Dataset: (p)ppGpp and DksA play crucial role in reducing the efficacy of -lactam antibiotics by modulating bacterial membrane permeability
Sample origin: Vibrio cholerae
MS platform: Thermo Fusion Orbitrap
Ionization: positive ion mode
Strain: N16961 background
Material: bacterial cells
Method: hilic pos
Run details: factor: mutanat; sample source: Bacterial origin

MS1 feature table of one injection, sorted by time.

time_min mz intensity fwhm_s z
12.64 604.9289 5.0e3 14 -
12.64 372.3190 5.0e3 48 -
12.64 167.1067 4.4e3 53 -
12.70 268.1041 7.2e3 98 -
12.70 87.0442 5.0e3 44 -
12.73 160.0455 6.1e3 76 -
12.73 346.7405 5.6e3 123 -
12.73 168.1231 4.4e3 48 -
12.76 450.7205 5.0e3 53 -
12.79 146.1652 9.5e3 479 -
12.82 566.9224 1.1e4 14 -
12.82 276.2533 7.6e3 45 -
12.85 470.5793 6.5e3 185 -
12.88 352.7619 5.2e3 50 -
12.91 584.9331 2.2e4 14 1
12.91 155.9743 1.7e4 11 -
12.91 626.9434 1.4e4 16 -
12.91 122.0894 6.2e3 364 -
12.91 426.6944 6.0e3 433 -
12.91 246.7896 4.8e3 18 -
12.91 392.6577 4.5e3 67 -
12.91 344.7432 4.5e3 55 -
12.91 111.0806 4.5e3 14 -
12.93 603.9277 2.4e4 12 -
12.93 197.0008 1.5e4 11 -
12.93 561.9171 9.4e3 16 -
12.99 175.1329 9.3e3 37 -
12.99 114.0663 5.8e3 80 -
12.99 200.1282 5.0e3 259 -
12.99 306.7400 4.2e3 64 -
13.02 482.6555 5.5e3 34 -
13.02 312.7615 4.6e3 18 -
13.08 94.9297 4.3e4 275 -
13.08 263.2493 1.0e4 41 -
13.08 374.6860 5.7e3 210 -
13.08 510.6768 5.1e3 98 -
13.08 298.2208 4.3e3 55 -
13.11 406.7436 5.5e3 43 -
13.11 176.0931 5.4e3 39 -
13.11 170.1288 5.0e3 192 -
